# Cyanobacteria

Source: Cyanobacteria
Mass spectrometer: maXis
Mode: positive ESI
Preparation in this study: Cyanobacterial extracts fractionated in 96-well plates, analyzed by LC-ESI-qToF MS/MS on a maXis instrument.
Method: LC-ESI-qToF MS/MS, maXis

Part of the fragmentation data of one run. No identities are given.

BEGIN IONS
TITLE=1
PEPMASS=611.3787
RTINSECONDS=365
179.0679 12
187.0292 9
191.0642 22
225.1874 7
231.0978 28
257.1131 7
257.1865 7
265.1375 7
277.1552 7
279.1926 75
280.1970 11
301.1737 100
302.1750 15
303.1618 11
309.2057 7
317.2122 8
321.1378 8
329.2458 10
339.1813 13
340.1973 23
353.1757 8
355.1852 13
356.1709 12
357.2010 81
358.2001 44
359.2135 11
360.1896 10
373.1635 7
377.1492 7
389.2085 9
411.3228 7
428.1673 7
431.6669 12
497.0025 7
569.3126 10
595.3655 8
END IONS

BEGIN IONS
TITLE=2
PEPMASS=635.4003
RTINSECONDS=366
94.0397 4
164.1013 5
174.0498 5
195.1284 4
197.0432 5
206.1140 25
207.1196 7
213.0482 8
220.1317 5
221.1517 7
232.1358 5
237.1604 5
262.1705 5
275.1638 5
276.2081 5
301.1729 63
302.1782 11
303.1537 4
306.1959 4
313.1750 4
319.1184 5
330.2368 14
333.2652 5
339.0799 6
343.2156 5
348.2494 6
361.1743 7
362.2688 12
363.2673 5
378.2649 8
379.1848 11
380.1891 6
380.2757 100
380.3503 5
381.2777 19
633.3461 7
END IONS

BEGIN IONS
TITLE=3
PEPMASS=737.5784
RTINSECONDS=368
136.0703 4
153.0681 4
165.1104 7
179.1413 4
186.0966 5
199.1218 5
206.1147 17
207.1008 5
220.1318 4
257.1129 4
267.0074 4
277.2345 4
301.1632 4
313.1343 4
313.2823 4
330.2359 12
331.2495 8
348.2414 5
362.2655 38
377.2236 7
380.1440 5
380.2748 100
380.9982 4
381.2792 24
382.2792 9
384.2595 7
393.2159 4
396.2493 8
446.1228 4
484.2044 4
515.2530 4
573.9186 6
688.1172 4
695.2992 4
735.1592 4
735.4022 5
END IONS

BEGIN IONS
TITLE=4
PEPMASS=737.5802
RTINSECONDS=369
136.0712 5
150.0875 3
180.1009 4
206.1123 14
207.1185 3
238.1581 3
330.2380 4
332.2568 3
349.1911 3
362.2706 10
377.2359 3
380.2767 100
381.2796 21
396.2434 7
END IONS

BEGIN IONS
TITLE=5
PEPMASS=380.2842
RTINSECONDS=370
109.0486 14
122.0545 18
124.0307 6
136.0714 14
137.0787 7
141.0364 7
164.1014 8
165.1104 24
166.1291 6
182.1132 6
194.1136 7
197.1023 12
206.1136 12
207.1219 11
221.1466 8
222.1328 6
236.1105 8
253.1780 9
279.1915 83
280.1949 28
295.1537 12
299.1546 10
301.1728 12
308.2577 34
309.2592 8
313.1665 15
330.2371 33
331.1779 11
331.2404 12
332.2525 9
333.2558 6
348.2508 12
360.1760 8
362.2645 100
363.2649 33
364.2657 7
END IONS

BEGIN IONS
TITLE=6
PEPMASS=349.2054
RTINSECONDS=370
125.0646 34
137.0630 42
142.0736 35
142.9861 34
148.1368 31
149.0612 44
155.0768 37
155.1090 32
165.0346 33
196.0389 32
224.1129 30
229.0894 42
249.1492 30
255.0270 32
268.1700 30
274.2173 43
283.1652 36
284.1407 38
284.2078 31
305.1558 43
313.1628 31
314.2063 31
315.2267 34
327.1438 32
329.1313 69
342.9138 32
347.1808 40
347.2161 100
END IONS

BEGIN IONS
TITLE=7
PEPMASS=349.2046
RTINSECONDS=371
131.0826 100
157.0284 68
161.0999 81
165.1571 76
194.0927 59
211.0666 64
221.0570 59
225.1835 63
230.1236 76
233.0920 76
234.2970 63
235.1721 59
238.2098 63
248.1257 75
248.1721 64
255.1665 75
265.1891 64
279.1808 75
291.1344 73
297.1190 54
304.2659 68
311.1348 51
312.1312 73
329.1526 85
331.2602 63
333.2483 64
347.1539 59
347.2165 70
END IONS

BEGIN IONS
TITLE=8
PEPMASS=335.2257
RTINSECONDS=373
135.0773 28
136.0790 6
205.1555 4
206.0881 3
206.1267 100
207.1303 11
219.1270 4
223.1259 6
235.1309 7
238.1172 6
247.1268 6
248.1354 3
260.2120 3
275.1560 4
275.1969 3
287.2422 5
301.2181 4
308.2574 6
313.1625 5
317.2069 12
318.2072 4
331.1799 3
333.2043 9
END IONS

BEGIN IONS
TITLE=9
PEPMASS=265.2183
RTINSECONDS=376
101.0723 27
101.9487 24
109.1017 29
111.0794 29
121.0568 27
123.1130 28
137.1301 25
148.0321 27
151.1089 29
151.8634 24
153.0085 29
163.1098 25
165.0825 24
173.1080 24
179.1062 29
185.1280 29
186.0934 25
187.0259 26
189.1632 25
198.9331 35
211.0690 31
221.1458 31
223.8678 31
224.1359 31
235.1380 37
240.8028 29
241.0808 26
242.0754 25
242.8549 24
245.1649 28
248.1628 29
253.1161 25
254.8608 25
262.1924 25
263.1238 100
263.1893 28
END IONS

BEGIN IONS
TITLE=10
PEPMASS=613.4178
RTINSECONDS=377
138.0501 8
149.1338 11
164.0742 10
173.0637 9
177.0480 11
214.1485 9
220.0990 7
256.2985 9
261.3137 10
287.1102 7
295.2272 9
301.1727 100
302.1754 28
305.1725 10
317.2070 26
319.1865 37
320.1900 12
333.2044 9
334.1606 9
336.2159 9
337.1873 9
340.1946 8
342.0106 9
342.1910 8
358.1993 13
359.2239 8
360.1865 12
382.2770 9
416.2128 9
429.2174 8
458.7849 8
468.1732 9
487.0241 12
501.2839 7
513.3204 9
596.4064 7
END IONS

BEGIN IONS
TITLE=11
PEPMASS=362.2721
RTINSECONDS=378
105.0753 65
109.0645 50
137.0555 46
151.0700 42
179.1411 40
183.0732 45
183.1082 39
191.0982 42
202.0164 40
213.1477 39
214.1426 46
220.1079 49
222.1590 87
223.0350 39
226.0055 39
229.0889 41
232.1235 45
235.1384 54
243.0941 51
247.1514 48
251.2044 42
257.1030 45
260.1631 40
265.0755 49
267.2055 48
277.1414 42
279.1965 41
283.1980 39
284.1434 40
286.3081 47
319.2105 48
327.2294 51
344.2390 60
346.2419 39
360.2188 78
360.2896 100
END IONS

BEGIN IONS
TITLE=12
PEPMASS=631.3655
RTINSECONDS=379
193.0780 3
207.0964 9
219.0970 11
247.1265 6
301.1736 3
317.2058 7
318.2097 6
319.1870 100
320.1894 34
335.1531 9
335.2163 26
336.2188 9
353.1615 9
END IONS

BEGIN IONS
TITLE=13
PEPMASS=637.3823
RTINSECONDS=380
151.1118 4
167.0297 4
171.0374 6
175.0702 4
186.0617 14
195.1063 4
197.0936 4
198.1008 4
207.0971 11
215.0717 7
227.0642 5
241.0770 10
250.0766 4
291.1244 4
318.2160 4
319.1867 8
321.1805 6
321.2483 5
323.1636 5
333.0269 4
335.1879 4
335.2155 4
336.2199 6
339.1656 7
339.1923 7
340.1819 4
341.1680 100
342.1697 31
343.1667 7
343.2212 14
353.1777 5
359.1824 4
380.2790 6
493.2908 4
581.3341 4
635.4259 4
END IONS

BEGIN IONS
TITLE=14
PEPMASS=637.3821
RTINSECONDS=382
171.0403 5
172.0474 6
186.0594 11
215.0627 3
227.0651 6
241.0773 6
319.1878 4
321.1632 3
337.2067 4
339.1824 4
341.1683 100
342.1714 25
343.1706 6
343.2203 5
511.2655 3
END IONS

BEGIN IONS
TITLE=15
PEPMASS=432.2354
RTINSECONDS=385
107.0454 28
120.9718 26
136.9930 21
184.9843 20
200.0639 20
201.0815 35
202.0507 25
206.1282 19
208.7857 27
219.0935 21
220.1477 29
223.1514 19
245.1501 24
247.0736 23
247.1235 14
269.7269 23
273.1800 20
278.9241 20
285.0605 21
291.1788 24
297.2249 24
315.2301 25
318.2232 26
319.1893 100
320.1826 28
331.1119 19
335.2063 23
335.2354 20
353.1532 26
357.1866 23
362.1124 21
371.1444 22
391.1428 19
392.1354 19
430.2207 21
430.2957 23
END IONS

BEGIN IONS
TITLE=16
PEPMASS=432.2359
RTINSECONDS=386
95.0847 15
111.0753 14
185.0029 12
188.9910 14
189.0238 13
189.0923 13
190.1173 13
201.0415 12
207.0976 14
209.0441 12
217.2029 12
219.0990 19
239.1011 13
264.1882 13
269.0272 22
272.1999 13
279.0963 17
289.1237 20
289.1812 12
294.1098 12
319.1870 100
319.3064 11
323.2485 11
335.1472 13
335.2141 20
345.1574 12
347.0694 13
353.0898 13
353.1248 14
355.1633 20
387.2977 13
391.1498 14
396.2958 14
410.2165 12
410.2776 14
411.2870 12
END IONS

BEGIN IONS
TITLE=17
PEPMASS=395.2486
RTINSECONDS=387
119.0896 10
127.0082 8
127.0531 7
130.1566 9
149.1313 7
163.0432 8
175.1068 17
194.0952 12
198.0920 7
199.0596 8
209.1132 9
219.0961 8
221.1721 9
224.1301 9
235.1342 14
249.1705 7
255.1248 8
273.0840 9
277.0684 8
285.0700 7
292.2184 7
297.0938 7
298.1686 7
317.1998 10
319.1857 100
320.1888 13
340.4185 7
345.1944 8
351.1887 8
354.1266 9
355.1011 7
361.2304 13
378.2867 7
387.2507 7
392.2375 7
393.3336 7
END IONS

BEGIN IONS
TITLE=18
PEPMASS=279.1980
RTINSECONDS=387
95.0821 61
107.0834 48
121.1028 36
123.1172 43
131.0851 42
133.0984 52
135.0794 35
135.1119 34
136.1158 39
137.1293 52
141.0997 36
151.1099 54
152.1173 39
153.1563 40
159.1157 36
161.1285 53
165.1229 83
167.1399 34
173.1281 48
178.1699 41
191.1174 45
195.1345 54
198.1311 35
207.1375 34
207.1747 35
209.1534 54
217.1889 50
223.1659 35
245.1401 38
245.2228 40
254.0703 37
261.2172 47
262.1846 47
263.1311 60
277.1741 56
277.2126 100
END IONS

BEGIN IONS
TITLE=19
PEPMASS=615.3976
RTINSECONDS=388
115.0838 7
164.0818 7
165.1286 8
181.1096 6
183.1133 6
191.0871 7
193.1590 7
219.0959 10
221.1039 6
232.0989 5
241.0778 7
246.9196 6
247.1761 7
249.1075 10
276.1843 6
277.2040 6
278.1360 6
301.1793 7
317.2072 9
319.1846 100
320.1886 30
320.2315 6
321.1898 14
321.2403 5
323.1946 5
331.1834 5
331.2124 7
349.2293 5
351.1661 7
357.1956 5
361.2247 6
365.2428 6
457.2679 5
533.0867 5
562.6769 6
613.3687 7
END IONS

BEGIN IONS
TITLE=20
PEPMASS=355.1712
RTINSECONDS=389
111.0607 16
122.0972 14
137.0964 16
145.0735 15
145.0999 18
147.0787 27
164.0818 45
175.0683 16
176.1065 16
179.0666 30
186.0841 23
200.0563 61
202.0496 19
207.0962 17
209.1134 14
221.1118 17
229.0890 24
239.1814 14
249.1072 73
268.1728 16
271.1257 17
275.1964 31
276.9891 16
279.1947 29
295.2824 19
313.2930 52
314.2891 20
319.1839 77
320.1764 14
331.3016 100
332.2992 18
335.1501 15
349.3114 19
350.3167 21
353.1595 54
353.2835 30
END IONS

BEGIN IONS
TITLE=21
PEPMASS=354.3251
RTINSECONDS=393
105.0693 13
117.0717 12
121.0634 7
123.1005 7
127.0947 6
129.0703 6
131.0049 6
138.0617 7
140.1533 7
147.0818 12
147.1327 6
148.0831 6
186.0896 8
189.1596 8
193.1203 10
200.0538 9
203.1040 6
217.0767 6
221.0537 6
257.3103 6
265.0753 8
272.1867 6
283.1308 6
295.2811 10
297.2893 6
313.2429 6
313.2912 30
315.2849 15
322.2830 6
331.3012 100
332.2989 33
333.2957 9
337.1688 6
349.3111 9
350.3265 6
352.2718 7
END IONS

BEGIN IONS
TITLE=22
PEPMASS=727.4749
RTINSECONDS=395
111.1131 59
141.0691 54
146.1061 52
176.0800 51
193.0624 70
198.2041 60
213.7816 66
235.1322 45
265.1434 57
275.1931 49
275.2393 49
287.0461 49
299.2109 45
302.2033 80
313.1479 46
332.1951 56
347.2314 56
349.1143 48
361.2424 100
363.2564 55
377.2964 49
387.1881 50
387.3056 50
388.2773 54
395.1793 54
397.1919 48
413.2051 73
415.0643 49
447.2074 52
527.1526 68
537.7526 49
595.3908 54
612.9882 46
667.4210 57
723.5315 48
725.4031 54
END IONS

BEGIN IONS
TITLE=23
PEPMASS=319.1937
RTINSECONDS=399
93.0712 18
95.0847 21
105.0700 18
109.0311 16
121.0622 28
130.0703 18
133.0945 18
137.0718 19
139.1090 24
143.0880 17
149.0542 16
151.1114 19
157.0963 28
161.0949 17
164.0773 25
169.1039 19
171.1199 16
177.0922 17
189.0855 20
189.1617 16
207.1050 27
209.1204 17
211.1084 17
217.1572 18
219.0974 100
231.1254 17
232.0868 17
242.2877 18
248.0960 17
255.2158 27
257.1857 35
259.2184 24
261.2587 19
283.2032 21
301.2154 62
317.2037 89
END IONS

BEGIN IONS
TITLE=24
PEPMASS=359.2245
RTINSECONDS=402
121.9632 14
134.1517 13
146.0245 13
146.9833 13
147.9816 14
161.0570 17
179.1359 15
189.0515 14
189.0952 13
191.0658 100
193.1539 17
197.1270 13
201.0813 17
209.0473 14
215.0671 19
215.1416 16
227.0636 15
231.0970 20
232.0934 16
233.1518 13
234.1142 15
235.1310 13
243.0602 13
245.0440 13
245.1127 38
259.1210 14
269.1451 23
275.0779 16
280.1884 15
284.2107 14
312.1980 14
318.2443 15
336.2380 18
341.2043 23
342.2133 21
357.1960 13
END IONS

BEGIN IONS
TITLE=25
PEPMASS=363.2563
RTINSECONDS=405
131.0859 13
133.0588 13
135.1147 17
147.0798 15
193.0293 14
204.1324 15
209.1019 26
248.1660 19
253.0691 16
262.1833 9
263.1477 16
274.1896 20
294.1988 16
297.0255 14
298.8876 20
301.2079 19
316.1987 20
318.0950 16
335.7380 15
361.2329 100
END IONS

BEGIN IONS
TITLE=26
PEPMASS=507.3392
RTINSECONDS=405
155.0666 43
166.0689 54
199.0991 43
200.1058 46
207.9924 53
228.0839 48
251.1224 53
275.1207 52
301.1364 65
307.1926 53
323.1772 57
337.2197 35
338.2355 43
359.2089 43
360.2153 44
364.1411 44
367.0829 53
367.2164 51
371.1708 47
382.2032 56
391.1816 60
421.2251 100
443.1719 43
450.2754 43
456.2482 47
464.2368 59
466.1643 46
END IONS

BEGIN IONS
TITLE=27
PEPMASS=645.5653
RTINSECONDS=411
105.0672 7
129.0713 7
147.1088 7
165.0598 6
196.8504 6
227.0900 8
249.1445 8
297.1848 4
301.1354 8
319.1418 6
331.1840 6
333.2000 18
334.2697 100
335.2720 21
336.2775 4
337.1729 6
347.2131 6
349.1555 6
351.2189 6
353.1762 7
361.1506 8
372.9868 6
400.1210 7
403.2405 7
406.2116 6
461.2013 7
495.2330 6
521.2706 5
537.2270 6
557.2755 6
569.7868 6
END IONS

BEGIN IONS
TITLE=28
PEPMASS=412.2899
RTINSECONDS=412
95.0888 15
122.0951 14
139.0999 13
143.0906 14
185.0795 100
198.0868 28
212.1010 12
217.0688 44
235.1338 14
237.0592 13
240.1374 20
251.2046 13
254.1495 15
268.1676 41
269.1727 39
270.1756 22
275.1109 14
284.1635 28
286.1732 64
298.1768 56
299.1700 19
301.1606 40
302.1666 19
312.1863 16
327.2369 13
333.1970 21
334.2654 31
337.2310 57
338.2080 18
339.2052 19
356.7951 13
371.1706 18
393.3357 15
394.2664 55
410.2704 14
410.3057 15
END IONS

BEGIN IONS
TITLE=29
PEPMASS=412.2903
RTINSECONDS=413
90.8989 19
92.0583 20
105.0672 32
122.0972 19
133.0611 21
155.0517 18
160.1286 22
185.0785 100
186.0829 29
187.0806 20
198.0884 42
217.0672 23
222.9429 19
223.0529 20
226.1222 23
240.1383 28
268.1648 23
269.1724 76
270.1816 31
271.1580 40
286.0508 18
286.1790 33
291.2259 18
298.1698 47
299.1728 18
301.1701 21
310.1787 35
333.1973 32
334.2717 35
337.2318 55
347.8586 19
350.2682 21
380.3129 21
394.2737 62
397.2919 19
410.2830 20
END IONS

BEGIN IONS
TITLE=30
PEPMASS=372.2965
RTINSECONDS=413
103.0561 13
105.0699 100
106.0742 19
120.0779 15
122.0953 50
131.0871 18
140.1700 22
148.0685 14
149.0730 17
149.1316 15
155.1087 18
169.1403 21
206.1164 19
218.1956 25
219.0874 14
220.1286 13
227.1079 19
232.9308 17
256.1561 26
258.1838 28
258.2820 16
260.1991 39
261.1946 15
274.1784 24
274.2134 17
275.1804 13
276.1867 18
277.1978 17
288.1939 14
329.1224 18
343.2706 21
350.6558 14
353.2060 18
358.1873 14
368.1781 16
369.2750 16
END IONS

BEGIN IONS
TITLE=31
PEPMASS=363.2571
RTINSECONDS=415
117.0718 48
147.1135 46
158.9621 36
164.9217 50
169.1015 38
170.1591 39
187.0724 37
187.1160 37
193.0790 35
193.1592 46
194.0876 42
197.1129 36
210.1796 37
215.0874 34
221.1367 45
223.1302 37
231.0936 41
232.1660 38
233.1131 33
234.1449 91
234.9949 41
274.8994 54
275.1899 32
303.9394 40
304.2660 39
307.1646 33
323.2988 35
337.1257 34
339.2152 41
344.2921 51
344.3704 33
345.2450 34
349.1590 48
355.2063 61
361.2348 100
361.2904 41
END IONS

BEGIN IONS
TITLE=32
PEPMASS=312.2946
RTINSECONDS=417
67.9805 7
107.0863 8
119.0897 9
135.1146 7
142.1207 7
151.1042 8
156.0421 7
163.1144 9
173.0925 7
191.1024 7
203.1240 7
207.1692 8
275.2030 5
280.2606 100
281.2660 26
281.3087 8
282.2642 12
289.1643 8
291.1817 7
297.2586 7
310.1772 20
END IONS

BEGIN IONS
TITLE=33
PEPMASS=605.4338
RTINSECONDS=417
156.9883 71
204.0669 100
257.1476 72
278.8566 66
282.1806 71
336.2924 90
337.2322 59
341.2099 57
343.2189 66
347.1016 60
349.1552 76
382.2462 41
404.9086 60
467.2519 69
469.1339 90
491.2146 66
501.3952 72
502.2111 67
577.9253 72
588.3406 85
603.3158 45
END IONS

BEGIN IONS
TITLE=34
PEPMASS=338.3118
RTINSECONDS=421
44.9607 14
109.1000 13
112.9462 16
127.0691 13
131.0805 13
137.0536 15
139.0367 13
139.1075 22
147.1187 23
151.0776 16
152.9574 15
156.0996 14
166.0923 14
176.1385 13
177.1226 14
181.0647 16
182.1544 20
207.0975 94
208.1054 50
212.2031 14
215.1783 13
222.1841 27
224.2014 79
225.2088 21
226.2165 51
228.1933 18
235.1286 22
240.1948 100
242.2115 43
247.1266 16
310.3022 14
313.6596 15
319.2188 23
320.2951 13
328.3833 15
336.2681 17
END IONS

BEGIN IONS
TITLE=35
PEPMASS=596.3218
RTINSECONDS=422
75.0479 97
133.9815 71
147.0633 62
239.2067 63
251.0917 65
259.1281 57
263.1517 60
263.2082 86
266.0819 88
266.1166 62
294.1895 55
305.1457 60
317.1737 57
321.2561 82
351.2026 100
353.2146 100
359.1874 57
361.0949 57
378.2611 80
380.2030 60
392.2149 62
407.1038 63
454.1471 62
468.9287 66
478.8421 58
485.3317 55
490.2375 55
501.8606 60
545.7878 63
554.1475 62
574.3873 62
579.2009 63
579.3206 68
586.5385 57
594.2910 60
594.3395 65
END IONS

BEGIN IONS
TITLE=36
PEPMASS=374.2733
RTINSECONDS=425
105.0670 60
109.0979 23
119.0486 26
120.0780 45
122.0938 44
137.0792 28
144.9394 25
191.1234 21
205.1419 39
205.1918 25
207.1552 22
212.1350 21
219.1580 63
221.1548 26
230.1544 100
233.1894 36
240.1861 25
249.0076 24
249.1678 25
251.1461 27
251.2047 33
258.1842 43
260.2011 22
261.1572 26
274.1755 54
275.1805 26
275.2167 24
288.9144 22
304.1931 32
349.9000 25
354.2696 36
356.2516 46
358.2178 24
362.0857 23
372.1556 39
372.2856 92
END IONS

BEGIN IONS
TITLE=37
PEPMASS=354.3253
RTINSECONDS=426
91.0518 7
99.0596 10
103.0490 8
111.0613 13
114.0831 7
129.0716 10
131.0865 7
145.0988 7
146.1047 8
147.1191 14
149.0959 10
149.1326 6
151.1089 6
163.1170 13
173.1030 8
190.1201 7
191.0654 8
191.1077 8
196.0914 8
196.1682 7
198.1846 7
207.1034 7
209.1104 7
220.9385 7
227.1260 7
241.1770 7
287.1676 10
295.2793 33
313.2915 32
314.2913 22
315.2812 12
331.3002 100
332.3041 33
333.2974 15
349.3116 16
350.3089 10
END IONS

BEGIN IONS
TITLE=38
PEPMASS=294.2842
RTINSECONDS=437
94.8852 60
133.1027 100
142.1211 48
156.1543 55
158.9616 62
170.1520 44
185.1287 48
226.2304 55
272.8578 60
277.1486 43
279.2334 42
292.1974 44
END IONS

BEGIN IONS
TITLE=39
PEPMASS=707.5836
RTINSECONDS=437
348.2861 31
349.2885 8
382.2716 100
383.2738 25
384.2775 4
END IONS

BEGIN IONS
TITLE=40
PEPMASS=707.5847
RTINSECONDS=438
348.2866 32
349.2899 8
382.2712 100
383.2737 23
384.2788 3
END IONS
